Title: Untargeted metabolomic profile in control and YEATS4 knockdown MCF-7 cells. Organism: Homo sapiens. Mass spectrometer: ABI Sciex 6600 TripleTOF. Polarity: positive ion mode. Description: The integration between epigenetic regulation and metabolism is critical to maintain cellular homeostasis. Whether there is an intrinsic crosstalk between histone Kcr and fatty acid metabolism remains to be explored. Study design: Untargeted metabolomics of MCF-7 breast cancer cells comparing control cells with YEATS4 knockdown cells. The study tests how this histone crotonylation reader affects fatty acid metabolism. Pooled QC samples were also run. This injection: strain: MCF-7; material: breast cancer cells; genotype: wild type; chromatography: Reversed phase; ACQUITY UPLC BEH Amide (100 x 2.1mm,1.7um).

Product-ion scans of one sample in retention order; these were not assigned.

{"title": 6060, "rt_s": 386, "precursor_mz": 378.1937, "peaks": [[223.117, 100.0], [84.086, 13.9], [134.107, 13.9], [135.082, 13.9], [177.105, 13.9], [179.117, 13.9], [45.060, 7.0], [70.068, 7.0], [94.038, 7.0], [95.085, 7.0], [99.054, 7.0], [110.077, 7.0], [113.003, 7.0], [122.056, 7.0]]}

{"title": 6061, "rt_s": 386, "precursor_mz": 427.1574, "peaks": [[250.098, 100.0], [136.064, 80.0], [130.056, 40.4], [84.049, 20.2], [223.124, 20.2], [249.063, 20.2], [298.104, 20.2], [323.084, 20.2], [70.067, 10.1], [97.030, 10.1], [134.100, 10.1], [137.072, 10.1], [145.038, 10.1], [155.052, 10.1]]}

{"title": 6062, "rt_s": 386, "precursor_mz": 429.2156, "peaks": [[70.067, 100.0], [116.074, 68.8], [199.115, 55.1], [314.144, 55.1], [231.108, 41.3], [296.139, 41.3], [147.120, 27.5], [171.119, 27.5], [181.102, 27.5], [183.154, 27.5], [217.092, 27.5], [49.910, 13.8], [61.931, 13.8], [73.990, 13.8]]}

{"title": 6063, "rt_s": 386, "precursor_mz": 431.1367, "peaks": [[70.070, 100.0], [140.118, 100.0], [156.078, 100.0], [309.733, 100.0], [63.012, 50.0], [64.021, 50.0], [86.097, 50.0], [115.086, 50.0], [129.095, 50.0], [137.893, 50.0], [159.057, 50.0], [169.066, 50.0], [169.178, 50.0], [176.998, 50.0]]}

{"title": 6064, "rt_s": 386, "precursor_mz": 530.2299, "peaks": [[530.237, 100.0], [86.099, 13.9], [330.086, 13.9], [83.935, 6.9], [129.106, 6.9], [133.959, 6.9], [145.812, 6.9], [183.186, 6.9], [291.116, 6.9], [306.940, 6.9], [309.125, 6.9], [312.075, 6.9], [321.251, 6.9], [326.346, 6.9]]}

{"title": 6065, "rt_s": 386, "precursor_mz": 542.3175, "peaks": [[242.124, 100.0], [530.230, 100.0], [136.069, 66.7], [301.196, 66.7], [524.109, 66.7], [86.100, 33.3], [89.954, 33.3], [100.936, 33.3], [112.022, 33.3], [146.059, 33.3], [161.800, 33.3], [171.079, 33.3], [191.042, 33.3], [204.082, 33.3]]}

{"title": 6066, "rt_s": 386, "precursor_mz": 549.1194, "peaks": [[243.052, 100.0], [542.314, 35.4], [140.018, 26.5], [168.019, 26.5], [287.054, 26.5], [295.105, 26.5], [305.057, 26.5], [142.044, 17.7], [184.016, 17.7], [197.045, 17.7], [374.055, 17.7], [384.067, 17.7], [88.124, 8.8], [115.977, 8.8]]}

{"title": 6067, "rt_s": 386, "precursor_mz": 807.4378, "peaks": [[807.436, 100.0], [557.267, 20.4], [262.314, 13.6], [364.259, 13.6], [43.955, 6.8], [117.944, 6.8], [169.888, 6.8], [201.808, 6.8], [243.041, 6.8], [251.108, 6.8], [276.270, 6.8], [290.842, 6.8], [305.062, 6.8], [305.681, 6.8]]}

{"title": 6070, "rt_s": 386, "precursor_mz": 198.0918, "peaks": [[98.979, 100.0], [125.002, 31.2], [153.071, 18.7], [86.103, 12.5], [104.109, 12.5], [109.076, 12.5], [40.973, 6.2], [43.020, 6.2], [54.994, 6.2], [56.049, 6.2], [62.051, 6.2], [69.048, 6.2], [70.895, 6.2], [71.950, 6.2]]}

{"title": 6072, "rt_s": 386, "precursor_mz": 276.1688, "peaks": [[84.084, 100.0], [130.090, 58.7], [102.056, 52.6], [60.046, 45.5], [129.106, 35.0], [175.128, 25.2], [147.120, 23.1], [100.078, 20.9], [74.059, 19.3], [70.065, 18.0], [158.096, 9.8], [116.076, 9.0], [146.089, 9.0], [199.119, 9.0]]}

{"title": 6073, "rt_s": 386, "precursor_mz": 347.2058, "peaks": [[129.109, 100.0], [84.082, 91.1], [147.115, 91.1], [130.088, 62.8], [155.085, 27.9], [44.050, 22.3], [60.046, 22.3], [86.061, 22.3], [101.110, 22.3], [234.156, 22.3], [347.208, 22.3], [74.062, 16.7], [201.095, 16.7], [218.153, 16.7]]}

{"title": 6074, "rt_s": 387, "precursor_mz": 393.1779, "peaks": [[126.057, 100.0], [84.046, 26.1], [156.034, 26.1], [173.059, 26.1], [376.282, 26.1], [190.080, 19.6], [204.096, 19.6], [56.052, 13.0], [70.069, 13.0], [87.059, 13.0], [110.026, 13.0], [129.106, 13.0], [130.091, 13.0], [131.052, 13.0]]}

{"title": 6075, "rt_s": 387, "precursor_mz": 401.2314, "peaks": [[401.234, 100.0], [116.074, 28.6], [304.174, 24.1], [286.161, 22.7], [255.153, 15.8], [70.068, 14.4], [115.092, 14.0], [112.092, 12.3], [258.165, 11.2], [140.085, 10.8], [130.055, 10.6], [383.216, 9.1], [342.180, 6.1], [175.122, 3.6]]}

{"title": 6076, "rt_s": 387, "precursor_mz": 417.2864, "peaks": [[401.237, 100.0], [417.285, 73.4], [304.171, 31.4], [86.099, 16.6], [116.071, 13.3], [175.128, 13.3], [189.167, 13.3], [286.166, 13.3], [287.144, 13.3], [115.092, 10.0], [255.151, 10.0], [383.219, 10.0], [70.068, 6.7], [102.056, 6.7]]}

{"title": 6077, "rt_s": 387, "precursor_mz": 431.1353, "peaks": [[431.135, 100.0], [417.294, 15.7], [311.078, 11.8], [70.067, 7.9], [98.986, 7.9], [279.262, 7.9], [288.219, 7.9], [319.171, 7.9], [50.969, 3.9], [51.960, 3.9], [135.880, 3.9], [139.034, 3.9], [156.085, 3.9], [171.064, 3.9]]}

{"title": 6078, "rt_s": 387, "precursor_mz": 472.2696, "peaks": [[472.263, 100.0], [375.217, 26.8], [129.112, 16.1], [226.123, 16.1], [343.104, 16.1], [357.204, 16.1], [70.065, 10.7], [116.074, 10.7], [322.166, 10.7], [374.055, 10.7], [431.132, 10.7], [137.903, 5.4], [142.949, 5.4], [148.128, 5.4]]}

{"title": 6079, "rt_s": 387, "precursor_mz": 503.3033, "peaks": [[503.304, 100.0], [258.120, 20.6], [240.114, 15.4], [129.072, 10.3], [147.120, 10.3], [246.200, 10.3], [357.196, 10.3], [370.032, 10.3], [429.258, 10.3], [485.295, 10.3], [486.267, 10.3], [86.097, 5.1], [130.056, 5.1], [136.060, 5.1]]}

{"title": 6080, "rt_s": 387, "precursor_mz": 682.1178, "peaks": [[97.028, 100.0], [405.029, 81.0], [274.990, 40.8], [375.053, 40.8], [292.991, 24.5], [307.041, 24.5], [374.055, 24.5], [503.266, 24.5], [201.048, 16.3], [227.084, 16.3], [268.779, 16.3], [493.249, 16.3], [167.901, 8.2], [168.801, 8.2]]}

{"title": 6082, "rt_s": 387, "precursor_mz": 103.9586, "peaks": [[58.066, 100.0], [45.036, 85.7], [60.083, 69.0], [44.052, 30.4], [56.050, 15.2], [62.931, 15.2], [42.039, 7.6], [42.904, 7.6], [43.021, 7.6], [46.069, 7.6], [59.073, 7.6], [40.982, 6.5], [41.932, 6.5], [46.968, 6.5]]}

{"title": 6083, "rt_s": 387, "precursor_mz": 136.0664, "peaks": [[119.038, 100.0], [92.025, 32.7], [136.067, 31.9], [94.045, 13.5], [67.029, 8.7], [91.058, 6.5], [44.052, 4.4], [65.013, 4.4], [82.040, 4.4], [109.015, 4.4]]}

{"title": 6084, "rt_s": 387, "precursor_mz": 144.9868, "peaks": [[62.931, 100.0], [103.957, 10.6], [131.964, 10.3]]}

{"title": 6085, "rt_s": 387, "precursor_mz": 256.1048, "peaks": [[104.109, 100.0], [125.003, 83.7], [86.100, 46.3], [62.931, 41.1], [166.065, 26.4], [184.077, 26.4], [45.033, 19.8], [98.989, 19.8], [123.062, 19.8], [60.082, 13.2], [71.075, 13.2], [103.963, 13.2], [124.068, 13.2], [131.967, 13.2]]}

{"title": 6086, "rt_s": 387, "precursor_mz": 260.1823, "peaks": [[70.065, 100.0], [46.067, 49.9], [104.108, 40.6], [88.088, 36.5], [173.096, 31.7], [98.978, 28.4], [71.064, 23.1], [172.111, 15.6], [115.094, 12.5], [116.071, 12.5], [186.083, 12.5], [215.123, 12.5], [105.111, 9.3], [112.092, 9.3]]}

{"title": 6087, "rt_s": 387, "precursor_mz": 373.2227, "peaks": [[129.108, 100.0], [70.067, 55.6], [84.083, 41.7], [198.095, 41.7], [98.980, 27.8], [116.076, 27.8], [196.055, 27.8], [218.008, 27.8], [232.156, 27.8], [283.079, 27.8], [343.922, 27.8], [114.032, 13.9], [115.086, 13.9], [121.857, 13.9]]}

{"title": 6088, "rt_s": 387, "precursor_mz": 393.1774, "peaks": [[126.055, 100.0], [84.044, 71.2], [173.060, 47.1], [156.034, 32.4], [190.088, 32.4], [86.096, 19.5], [204.088, 19.5], [70.065, 13.0], [72.082, 13.0], [87.060, 13.0], [110.030, 13.0], [113.036, 13.0], [129.109, 13.0], [172.080, 13.0]]}

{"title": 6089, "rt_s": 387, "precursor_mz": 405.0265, "peaks": [[70.067, 100.0], [97.033, 100.0], [233.069, 100.0], [84.047, 50.0], [156.030, 50.0], [179.048, 50.0], [308.093, 50.0], [330.130, 50.0], [47.007, 25.0], [76.020, 25.0], [96.909, 25.0], [110.964, 25.0], [116.023, 25.0], [124.015, 25.0]]}

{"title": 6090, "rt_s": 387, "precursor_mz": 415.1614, "peaks": [[415.164, 100.0], [295.117, 29.2], [243.107, 8.3], [123.056, 7.4], [397.148, 5.2], [226.075, 4.5], [143.043, 3.2], [212.073, 3.2], [225.089, 3.2], [358.135, 3.2], [398.135, 3.2], [195.053, 2.4], [137.038, 1.6], [192.077, 1.6]]}

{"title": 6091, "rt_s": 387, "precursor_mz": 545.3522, "peaks": [[545.352, 100.0], [415.161, 43.5], [295.112, 18.4], [347.243, 14.7], [527.335, 14.7], [501.329, 11.1], [171.121, 7.4], [198.131, 7.4], [212.073, 7.4], [243.105, 7.4], [286.157, 7.4], [444.278, 7.4], [448.271, 7.4], [527.115, 7.4]]}

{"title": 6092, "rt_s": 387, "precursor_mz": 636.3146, "peaks": [[636.315, 100.0], [545.355, 10.2], [436.234, 5.1], [71.055, 2.5], [179.116, 2.5], [185.993, 2.5], [189.976, 2.5], [217.813, 2.5], [290.186, 2.5], [330.081, 2.5], [370.982, 2.5], [444.284, 2.5], [493.424, 2.5], [497.250, 2.5]]}

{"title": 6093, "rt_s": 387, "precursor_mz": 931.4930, "peaks": [[931.490, 100.0], [636.308, 12.2], [104.875, 3.1], [114.958, 3.1], [123.953, 3.1], [141.865, 3.1], [161.950, 3.1], [166.005, 3.1], [186.829, 3.1], [232.163, 3.1], [239.916, 3.1], [262.269, 3.1], [291.823, 3.1], [314.129, 3.1]]}
